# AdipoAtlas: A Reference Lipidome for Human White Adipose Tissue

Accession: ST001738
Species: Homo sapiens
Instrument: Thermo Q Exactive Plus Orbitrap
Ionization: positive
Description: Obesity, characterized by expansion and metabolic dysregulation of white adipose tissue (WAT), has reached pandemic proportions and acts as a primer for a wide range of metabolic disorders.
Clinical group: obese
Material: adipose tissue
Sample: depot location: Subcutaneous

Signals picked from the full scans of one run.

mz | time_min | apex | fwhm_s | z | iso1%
214.095 | 20.33 | 1.4e6 | 7 | - | -
146.980 | 20.34 | 2.9e6 | 9 | - | -
159.030 | 20.34 | 9.6e5 | 4 | - | -
822.658 | 20.36 | 1.0e6 | 18 | - | -
158.154 | 20.39 | 9.4e5 | 326 | - | -
827.699 | 20.40 | 1.6e6 | 30 | - | -
811.656 | 20.41 | 1.9e6 | 17 | - | -
825.624 | 20.41 | 1.1e6 | 18 | - | -
125.986 | 20.42 | 1.1e6 | 21 | - | -
200.074 | 20.42 | 6.0e5 | 166 | - | -
877.638 | 20.43 | 2.4e6 | 19 | 1 | 51
806.648 | 20.43 | 1.0e6 | 9 | 1 | 50
828.703 | 20.43 | 9.5e5 | 14 | 1 | 30
146.980 | 20.43 | 3.4e6 | 4 | - | -
214.085 | 20.43 | 1.5e6 | 16 | - | -
817.651 | 20.43 | 7.8e5 | 16 | - | -
508.545 | 20.43 | 6.7e5 | 11 | - | -
159.030 | 20.44 | 1.1e6 | 2 | - | -
214.084 | 20.46 | 1.7e6 | 6 | - | -
146.980 | 20.47 | 3.5e6 | 74 | - | -
646.577 | 20.49 | 6.1e5 | 9 | 1 | 43
651.532 | 20.49 | 6.2e5 | 10 | 1 | 58
149.023 | 20.53 | 2.8e6 | 16 | - | -
339.289 | 20.54 | 1.1e6 | 13 | 1 | 27
102.092 | 20.55 | 3.4e6 | 13 | - | -
601.517 | 20.55 | 2.5e6 | 9 | 1 | 39
114.092 | 20.55 | 1.6e6 | 4 | - | -
596.561 | 20.55 | 1.3e6 | 9 | 1 | 42
837.680 | 20.55 | 7.2e5 | 9 | 1 | 53
118.065 | 20.57 | 1.9e6 | 4 | - | -
575.501 | 20.58 | 6.7e5 | 10 | 1 | 44
815.699 | 20.59 | 1.9e6 | 10 | 1 | 60
313.274 | 20.59 | 5.9e5 | 19 | - | -
654.616 | 20.60 | 4.0e6 | 9 | 1 | 52
102.092 | 20.60 | 2.9e6 | 11 | - | -
158.154 | 20.60 | 9.7e5 | 7 | - | -
629.548 | 20.60 | 6.1e5 | 10 | 1 | 41
633.637 | 20.61 | 3.7e6 | 10 | 1 | 22
214.084 | 20.62 | 1.7e6 | 16 | - | -
159.011 | 20.63 | 2.5e6 | 24 | - | -
118.065 | 20.63 | 2.1e6 | 6 | - | -
666.603 | 20.63 | 1.5e6 | 10 | 1 | 54
149.023 | 20.64 | 2.8e6 | 7 | - | -
114.092 | 20.64 | 1.6e6 | 3 | - | -
670.590 | 20.64 | 5.9e5 | 10 | - | -
671.558 | 20.65 | 2.5e6 | 10 | 1 | 48
603.532 | 20.65 | 1.9e6 | 11 | 1 | 40
656.595 | 20.65 | 1.5e6 | 10 | 1 | 45
164.013 | 20.65 | 1.1e6 | 59 | - | -
634.613 | 20.65 | 8.6e5 | 10 | - | -
598.577 | 20.65 | 7.6e5 | 12 | - | -
141.000 | 20.68 | 5.5e6 | 5 | - | -
214.095 | 20.70 | 1.3e6 | 23 | - | -
141.000 | 20.72 | 5.4e6 | 9 | - | -
149.023 | 20.72 | 2.9e6 | 4 | - | -
661.517 | 20.72 | 1.9e6 | 11 | 1 | 47
640.587 | 20.73 | 5.6e6 | 11 | 1 | 43
646.546 | 20.73 | 4.5e6 | 10 | 1 | 21
605.550 | 20.73 | 2.5e6 | 9 | 1 | 49
577.517 | 20.73 | 6.4e5 | 11 | 1 | 46
579.535 | 20.74 | 1.3e6 | 10 | 1 | 37
226.951 | 20.75 | 2.4e6 | 26 | 1 | 4
103.956 | 20.75 | 1.1e6 | 43 | - | -
619.527 | 20.76 | 3.6e6 | 10 | 1 | 40
102.092 | 20.76 | 3.3e6 | 2 | - | -
614.572 | 20.76 | 1.5e6 | 10 | 1 | 40
214.095 | 20.76 | 1.4e6 | 7 | - | -
608.625 | 20.76 | 8.2e5 | 9 | - | -
341.305 | 20.76 | 7.5e5 | 9 | - | -
635.501 | 20.76 | 7.4e5 | 9 | 1 | 45
644.574 | 20.76 | 5.8e5 | 9 | - | -
145.017 | 20.78 | 8.3e5 | 107 | - | -
118.065 | 20.79 | 2.2e6 | 5 | - | -
114.092 | 20.80 | 1.8e6 | 9 | - | -
628.600 | 20.81 | 3.9e6 | 9 | 1 | 44
118.065 | 20.83 | 2.0e6 | 5 | - | -
214.084 | 20.85 | 1.8e6 | 24 | - | -
789.685 | 20.86 | 1.1e6 | 14 | 1 | 53
102.092 | 20.87 | 3.0e6 | 9 | - | -
159.011 | 20.88 | 2.4e6 | 3 | - | -
672.617 | 20.88 | 7.6e5 | 11 | 1 | 17
648.629 | 20.89 | 4.0e6 | 9 | - | -
149.023 | 20.89 | 2.9e6 | 19 | - | -
824.669 | 20.92 | 1.9e6 | 15 | 1 | 25
649.632 | 20.92 | 1.8e6 | 9 | 1 | 24
630.618 | 20.92 | 1.3e6 | 8 | 1 | 48
686.585 | 20.92 | 1.0e6 | 9 | 1 | 48
820.663 | 20.92 | 7.0e5 | 9 | - | -
118.065 | 20.93 | 2.0e6 | 6 | - | -
114.092 | 20.93 | 1.8e6 | 8 | - | -
823.666 | 20.94 | 3.7e6 | 15 | - | -
891.653 | 20.94 | 8.4e5 | 15 | - | -
803.690 | 20.96 | 1.7e6 | 16 | 1 | 20
540.293 | 20.96 | 6.2e5 | 15 | - | -
214.095 | 20.98 | 1.8e6 | 20 | - | -
125.986 | 20.99 | 1.3e6 | 77 | - | -
118.065 | 21.01 | 2.1e6 | 5 | - | -
114.092 | 21.01 | 1.7e6 | 3 | - | -
103.956 | 21.02 | 9.4e5 | 5 | - | -
199.189 | 21.04 | 1.8e6 | 12 | 1 | 7
114.092 | 21.05 | 1.6e6 | 2 | - | -
102.092 | 21.09 | 4.3e6 | 19 | - | -
118.065 | 21.10 | 1.9e6 | 5 | - | -
223.096 | 21.11 | 1.6e6 | 94 | - | -
644.595 | 21.12 | 3.3e6 | 10 | 1 | 46
682.598 | 21.12 | 8.3e5 | 9 | 1 | 42
687.553 | 21.12 | 6.0e5 | 9 | 1 | 41
604.603 | 21.13 | 5.9e5 | 10 | 1 | 51
149.023 | 21.13 | 3.1e6 | 4 | - | -
226.951 | 21.13 | 2.8e6 | 13 | - | -
622.613 | 21.13 | 1.6e6 | 9 | 1 | 41
159.030 | 21.13 | 1.2e6 | 26 | - | -
686.585 | 21.13 | 7.6e5 | 11 | - | -
159.011 | 21.17 | 2.5e6 | 28 | - | -
214.085 | 21.17 | 1.6e6 | 24 | - | -
149.023 | 21.18 | 3.0e6 | 3 | - | -
141.000 | 21.20 | 5.5e6 | 7 | - | -
103.956 | 21.22 | 1.1e6 | 9 | - | -
214.085 | 21.23 | 1.9e6 | 16 | - | -
226.951 | 21.24 | 3.4e6 | 12 | - | -
216.923 | 21.24 | 8.2e5 | 43 | - | -
114.092 | 21.25 | 1.9e6 | 16 | - | -
118.065 | 21.26 | 2.0e6 | 3 | - | -
199.189 | 21.26 | 1.9e6 | 7 | - | -
141.000 | 21.30 | 5.0e6 | 9 | - | -
620.634 | 21.31 | 1.7e6 | 9 | 1 | 46
642.616 | 21.31 | 1.2e6 | 9 | 1 | 47
164.013 | 21.33 | 9.7e5 | 7 | - | -
841.715 | 21.33 | 7.2e5 | 16 | 1 | 55
834.679 | 21.34 | 1.5e6 | 9 | 1 | 56
118.065 | 21.38 | 1.9e6 | 10 | - | -
149.023 | 21.40 | 3.1e6 | 12 | - | -
839.688 | 21.41 | 1.2e6 | 13 | - | -
818.709 | 21.41 | 6.3e5 | 17 | - | -
905.669 | 21.42 | 2.3e6 | 12 | 1 | 51
838.685 | 21.45 | 4.8e6 | 12 | - | -
184.073 | 21.45 | 7.2e5 | 15 | - | -
853.656 | 21.45 | 6.2e5 | 12 | 1 | 57
118.065 | 21.50 | 1.9e6 | 5 | - | -
214.085 | 21.50 | 1.9e6 | 14 | - | -
214.096 | 21.52 | 1.2e6 | 3 | - | -
228.069 | 21.52 | 7.7e5 | 392 | - | -
864.765 | 21.52 | 6.3e5 | 11 | 1 | 69
843.704 | 21.53 | 1.0e6 | 10 | - | -
869.720 | 21.54 | 1.6e6 | 19 | 1 | 63
186.044 | 21.54 | 1.1e6 | 194 | - | -
118.065 | 21.55 | 1.8e6 | 3 | - | -
159.011 | 21.56 | 2.6e6 | 13 | - | -
114.092 | 21.57 | 1.8e6 | 15 | - | -
118.065 | 21.58 | 1.9e6 | 6 | - | -
141.000 | 21.58 | 5.1e6 | 2 | - | -
149.023 | 21.59 | 2.8e6 | 3 | - | -
144.982 | 21.60 | 6.1e6 | 3 | - | -
102.092 | 21.60 | 3.4e6 | 20 | - | -
658.611 | 21.60 | 1.5e6 | 9 | 1 | 46
636.629 | 21.60 | 7.3e5 | 9 | 1 | 55
141.000 | 21.62 | 5.1e6 | 3 | - | -
890.780 | 21.63 | 6.7e5 | 19 | - | -
158.154 | 21.64 | 1.0e6 | 81 | - | -
214.098 | 21.64 | 6.9e5 | 4 | - | -
141.000 | 21.67 | 5.1e6 | 3 | - | -
214.084 | 21.67 | 1.7e6 | 12 | - | -
159.030 | 21.67 | 1.2e6 | 20 | - | -
895.736 | 21.69 | 1.7e6 | 31 | 1 | 57
226.951 | 21.70 | 3.0e6 | 10 | - | -
114.092 | 21.70 | 1.8e6 | 9 | - | -
741.600 | 21.71 | 6.1e5 | 16 | - | -
223.096 | 21.71 | 1.8e6 | 21 | 1 | 17
657.635 | 21.71 | 8.2e5 | 10 | - | -
118.065 | 21.73 | 1.8e6 | 7 | - | -
634.649 | 21.75 | 3.2e6 | 9 | 1 | 43
656.631 | 21.75 | 2.1e6 | 10 | - | -
647.558 | 21.75 | 7.4e5 | 11 | 1 | 44
141.000 | 21.79 | 5.3e6 | 12 | - | -
145.017 | 21.80 | 8.4e5 | 122 | - | -
214.096 | 21.83 | 1.4e6 | 6 | 1 | 11
125.986 | 21.83 | 1.1e6 | 28 | - | -
149.023 | 21.84 | 3.1e6 | 7 | - | -
118.065 | 21.84 | 2.1e6 | 5 | - | -
146.980 | 21.85 | 3.0e6 | 11 | - | -
223.096 | 21.86 | 1.7e6 | 3 | - | -
226.951 | 21.87 | 3.4e6 | 10 | - | -
214.085 | 21.87 | 1.9e6 | 19 | - | -
214.085 | 21.87 | 1.8e6 | 23 | - | -
159.011 | 21.88 | 2.6e6 | 3 | - | -
114.092 | 21.89 | 1.7e6 | 4 | - | -
226.951 | 21.90 | 3.4e6 | 4 | - | -
146.980 | 21.91 | 2.8e6 | 10 | - | -
114.092 | 21.92 | 1.8e6 | 6 | - | -
149.023 | 21.96 | 3.0e6 | 6 | - | -
121.123 | 21.96 | 1.3e6 | 123 | - | -
199.189 | 21.97 | 1.8e6 | 18 | - | -
226.951 | 21.98 | 3.5e6 | 4 | - | -
805.706 | 21.99 | 3.2e6 | 8 | 1 | 50
403.357 | 21.99 | 7.6e5 | 9 | - | -
829.715 | 21.99 | 5.9e5 | 31 | - | -
651.648 | 22.00 | 6.7e5 | 9 | 1 | 24
141.000 | 22.01 | 5.3e6 | 9 | - | -
672.626 | 22.03 | 4.0e6 | 8 | 1 | 41
102.092 | 22.03 | 3.6e6 | 10 | - | -
114.092 | 22.03 | 1.8e6 | 3 | - | -
650.644 | 22.03 | 1.7e6 | 8 | - | -
632.634 | 22.03 | 6.9e5 | 7 | 1 | 37
284.295 | 22.03 | 6.6e5 | 191 | - | -
118.065 | 22.03 | 2.1e6 | 9 | - | -
146.980 | 22.06 | 2.7e6 | 7 | - | -
223.096 | 22.06 | 1.8e6 | 13 | - | -
149.023 | 22.08 | 3.2e6 | 12 | - | -
721.577 | 22.08 | 1.7e6 | 10 | 1 | 41
699.595 | 22.08 | 1.4e6 | 10 | 1 | 47
214.095 | 22.10 | 1.5e6 | 16 | - | -
159.030 | 22.10 | 1.1e6 | 6 | - | -
159.011 | 22.12 | 2.7e6 | 15 | - | -
118.065 | 22.13 | 1.9e6 | 5 | - | -
591.496 | 22.13 | 7.9e5 | 128 | - | -
205.075 | 22.13 | 7.3e5 | 211 | 1 | 10
164.013 | 22.15 | 1.1e6 | 60 | - | -
226.951 | 22.16 | 3.8e6 | 9 | - | -
216.923 | 22.16 | 1.0e6 | 120 | - | -
146.980 | 22.17 | 2.7e6 | 51 | - | -
102.092 | 22.17 | 2.5e6 | 2 | - | -
114.092 | 22.17 | 1.9e6 | 9 | - | -
288.922 | 22.17 | 1.1e6 | 163 | - | -
144.982 | 22.18 | 5.7e6 | 7 | - | -
141.000 | 22.19 | 5.9e6 | 15 | - | -
214.084 | 22.19 | 2.0e6 | 27 | - | -
159.030 | 22.19 | 1.4e6 | 4 | - | -
144.982 | 22.21 | 5.6e6 | 5 | - | -
159.011 | 22.22 | 2.7e6 | 3 | - | -
220.935 | 22.22 | 6.9e5 | 173 | - | -
199.189 | 22.24 | 1.8e6 | 4 | - | -
897.751 | 22.26 | 2.9e6 | 13 | 1 | 60
871.736 | 22.26 | 1.6e6 | 13 | 1 | 68
923.767 | 22.26 | 1.1e6 | 13 | - | -
913.725 | 22.26 | 7.2e5 | 11 | 1 | 55
892.796 | 22.28 | 1.1e6 | 14 | 1 | 62
866.780 | 22.28 | 5.7e5 | 11 | 1 | 52
144.982 | 22.28 | 5.5e6 | 4 | - | -
159.011 | 22.29 | 2.9e6 | 6 | - | -
118.065 | 22.29 | 1.9e6 | 12 | - | -
924.770 | 22.29 | 6.1e5 | 14 | - | -
103.956 | 22.31 | 9.7e5 | 44 | - | -
102.092 | 22.35 | 3.2e6 | 7 | - | -
199.189 | 22.35 | 1.8e6 | 6 | - | -
954.796 | 22.35 | 5.6e5 | 10 | 1 | 54
158.154 | 22.35 | 1.0e6 | 17 | - | -
149.023 | 22.36 | 3.2e6 | 7 | - | -
223.096 | 22.36 | 2.0e6 | 8 | - | -
976.778 | 22.36 | 7.7e5 | 12 | 1 | 68
743.616 | 22.37 | 1.5e6 | 11 | - | -
739.664 | 22.37 | 9.5e5 | 10 | - | -
702.616 | 22.37 | 8.9e5 | 9 | 1 | 49
149.023 | 22.41 | 3.3e6 | 5 | - | -
114.092 | 22.41 | 1.9e6 | 5 | - | -
118.065 | 22.41 | 1.8e6 | 3 | - | -
664.660 | 22.41 | 5.1e6 | 8 | 1 | 45
646.649 | 22.41 | 1.8e6 | 8 | 1 | 46
223.096 | 22.41 | 1.8e6 | 3 | - | -
738.660 | 22.41 | 1.7e6 | 10 | - | -
744.619 | 22.41 | 7.3e5 | 11 | - | -
712.645 | 22.41 | 7.0e5 | 9 | 1 | 53
226.951 | 22.43 | 3.7e6 | 10 | - | -
102.092 | 22.43 | 2.3e6 | 2 | - | -
114.092 | 22.43 | 1.8e6 | 2 | - | -
141.000 | 22.45 | 5.5e6 | 8 | - | -
144.982 | 22.45 | 5.3e6 | 12 | - | -
125.986 | 22.45 | 9.4e5 | 81 | - | -
118.065 | 22.46 | 1.9e6 | 3 | - | -
223.096 | 22.46 | 1.9e6 | 16 | - | -
158.154 | 22.46 | 1.0e6 | 36 | - | -
164.013 | 22.47 | 8.9e5 | 5 | - | -
790.691 | 22.48 | 2.0e6 | 17 | 1 | 49
769.631 | 22.48 | 2.0e6 | 12 | 1 | 50
795.647 | 22.48 | 1.8e6 | 18 | - | -
114.092 | 22.48 | 1.8e6 | 3 | - | -
764.676 | 22.48 | 1.7e6 | 13 | 1 | 60
811.621 | 22.48 | 7.0e5 | 14 | - | -
785.605 | 22.48 | 6.7e5 | 12 | - | -
149.023 | 22.49 | 3.1e6 | 5 | - | -
114.092 | 22.52 | 1.8e6 | 7 | - | -
118.065 | 22.52 | 1.8e6 | 3 | - | -
796.650 | 22.54 | 1.1e6 | 16 | - | -
164.013 | 22.54 | 8.4e5 | 10 | - | -
226.951 | 22.56 | 3.9e6 | 45 | - | -
362.926 | 22.57 | 9.0e5 | 122 | - | -
805.706 | 22.58 | 2.3e6 | 8 | - | -
214.085 | 22.59 | 1.9e6 | 10 | - | -
141.000 | 22.60 | 5.6e6 | 8 | - | -
171.138 | 22.60 | 6.8e5 | 361 | - | -
149.023 | 22.61 | 3.4e6 | 5 | - | -
816.707 | 22.61 | 2.2e6 | 15 | - | -
806.710 | 22.61 | 1.3e6 | 9 | 1 | 28
837.636 | 22.61 | 9.9e5 | 11 | - | -
827.688 | 22.61 | 7.3e5 | 8 | - | -
403.357 | 22.61 | 6.3e5 | 10 | 1 | 28
102.092 | 22.64 | 3.0e6 | 12 | - | -
199.189 | 22.64 | 1.9e6 | 117 | 1 | 5
114.092 | 22.64 | 1.8e6 | 2 | - | -
821.662 | 22.65 | 2.4e6 | 13 | 1 | 56
817.710 | 22.65 | 1.2e6 | 12 | 1 | 29
144.982 | 22.66 | 4.9e6 | 5 | - | -
177.055 | 22.67 | 3.7e6 | 231 | - | -
149.023 | 22.67 | 3.5e6 | 5 | - | -
103.956 | 22.67 | 8.0e5 | 27 | - | -
159.011 | 22.68 | 2.9e6 | 5 | - | -
141.000 | 22.70 | 6.0e6 | 4 | - | -
101.080 | 22.72 | 6.9e5 | 87 | - | -
149.023 | 22.73 | 3.1e6 | 3 | - | -
842.723 | 22.73 | 1.6e6 | 12 | 1 | 65
102.092 | 22.74 | 3.9e6 | 19 | - | -
847.678 | 22.74 | 1.9e6 | 11 | 1 | 55
863.652 | 22.74 | 8.0e5 | 12 | 1 | 50
223.096 | 22.75 | 1.8e6 | 5 | - | -
430.914 | 22.76 | 8.4e5 | 120 | - | -
144.982 | 22.77 | 4.9e6 | 21 | - | -
141.000 | 22.79 | 5.3e6 | 3 | - | -
149.023 | 22.79 | 3.3e6 | 8 | 1 | 10
223.096 | 22.79 | 1.8e6 | 2 | - | -
114.092 | 22.80 | 1.7e6 | 3 | - | -
252.045 | 22.80 | 6.2e5 | 86 | - | -
118.065 | 22.81 | 2.0e6 | 35 | - | -
214.095 | 22.82 | 1.6e6 | 32 | - | -
159.030 | 22.82 | 1.4e6 | 19 | - | -
925.782 | 22.83 | 1.0e6 | 9 | 1 | 68
159.011 | 22.84 | 2.9e6 | 9 | - | -
899.767 | 22.85 | 1.5e6 | 8 | 1 | 54
894.811 | 22.85 | 6.5e5 | 8 | 1 | 52
223.096 | 22.87 | 1.8e6 | 3 | - | -
158.964 | 22.87 | 9.6e5 | 172 | - | -
171.149 | 22.89 | 9.5e5 | 341 | 1 | 11
164.013 | 22.90 | 8.4e5 | 24 | - | -
214.081 | 22.91 | 6.4e5 | 4 | - | -
899.709 | 22.92 | 1.3e6 | 13 | 1 | 60
677.551 | 22.92 | 1.1e6 | 7 | 1 | 48
672.595 | 22.92 | 9.9e5 | 8 | 1 | 42
114.092 | 22.92 | 1.8e6 | 7 | - | -
873.694 | 22.92 | 1.2e6 | 20 | 1 | 65
869.741 | 22.92 | 7.8e5 | 29 | - | -
236.071 | 22.94 | 2.4e6 | 96 | - | -
159.030 | 22.94 | 1.2e6 | 8 | - | -
217.089 | 22.95 | 1.5e6 | 261 | - | -
868.738 | 22.97 | 1.2e6 | 29 | - | -
159.011 | 22.98 | 2.9e6 | 5 | - | -
102.092 | 23.01 | 3.7e6 | 6 | - | -
214.085 | 23.01 | 1.9e6 | 15 | - | -
212.074 | 23.02 | 2.5e6 | 319 | - | -
338.342 | 23.02 | 7.7e5 | 306 | - | -
797.662 | 23.03 | 4.8e6 | 13 | 1 | 60
771.647 | 23.03 | 3.7e6 | 8 | 1 | 51
813.636 | 23.03 | 1.3e6 | 14 | 1 | 68
768.698 | 23.03 | 1.1e6 | 8 | - | -
787.621 | 23.03 | 1.1e6 | 8 | 1 | 57
745.631 | 23.03 | 9.6e5 | 9 | - | -
114.092 | 23.04 | 1.6e6 | 3 | - | -
144.982 | 23.05 | 3.5e6 | 3 | - | -
159.011 | 23.05 | 2.9e6 | 2 | - | -
223.096 | 23.05 | 1.6e6 | 7 | - | -
158.154 | 23.05 | 1.0e6 | 10 | - | -
767.695 | 23.05 | 3.6e6 | 9 | - | -
159.030 | 23.07 | 1.4e6 | 22 | - | -
114.092 | 23.08 | 1.7e6 | 2 | - | -
159.011 | 23.09 | 3.0e6 | 6 | - | -
824.681 | 23.10 | 4.0e6 | 10 | 1 | 30
740.676 | 23.10 | 2.1e6 | 8 | 1 | 49
839.652 | 23.10 | 1.6e6 | 11 | 1 | 62
214.096 | 23.11 | 1.4e6 | 5 | - | -
160.023 | 23.11 | 9.3e5 | 131 | - | -
214.084 | 23.13 | 2.1e6 | 19 | - | -
114.092 | 23.14 | 1.7e6 | 8 | - | -
820.729 | 23.15 | 2.6e6 | 9 | - | -
849.694 | 23.18 | 5.9e6 | 12 | 1 | 63
102.092 | 23.18 | 3.6e6 | 5 | - | -
865.668 | 23.18 | 1.5e6 | 13 | - | -
146.980 | 23.18 | 1.5e6 | 5 | - | -
144.982 | 23.19 | 3.3e6 | 3 | - | -
177.055 | 23.20 | 3.3e6 | 26 | - | -
103.956 | 23.20 | 6.0e5 | 17 | - | -
102.092 | 23.22 | 3.5e6 | 3 | - | -
121.123 | 23.23 | 1.8e6 | 88 | - | -
892.687 | 23.23 | 8.9e5 | 15 | - | -
171.149 | 23.23 | 8.6e5 | 11 | - | -
866.671 | 23.23 | 7.9e5 | 14 | - | -
159.011 | 23.24 | 3.0e6 | 3 | - | -
141.000 | 23.25 | 5.5e6 | 4 | - | -
158.154 | 23.26 | 9.3e5 | 22 | - | -
114.092 | 23.28 | 1.7e6 | 5 | - | -
118.065 | 23.29 | 1.8e6 | 15 | - | -
164.013 | 23.29 | 6.8e5 | 30 | - | -
159.011 | 23.30 | 3.1e6 | 8 | - | -
901.725 | 23.34 | 4.9e6 | 9 | 1 | 61
102.092 | 23.34 | 3.8e6 | 10 | - | -
894.754 | 23.34 | 1.7e6 | 34 | 1 | 64
891.683 | 23.34 | 1.6e6 | 16 | - | -
114.092 | 23.34 | 1.6e6 | 4 | - | -
806.723 | 23.34 | 1.4e6 | 11 | - | -
917.699 | 23.34 | 1.1e6 | 10 | 1 | 58
780.707 | 23.34 | 8.8e5 | 8 | 1 | 61
869.742 | 23.34 | 5.9e5 | 6 | - | -
149.023 | 23.36 | 2.7e6 | 8 | - | -
160.023 | 23.36 | 7.2e5 | 2 | - | -
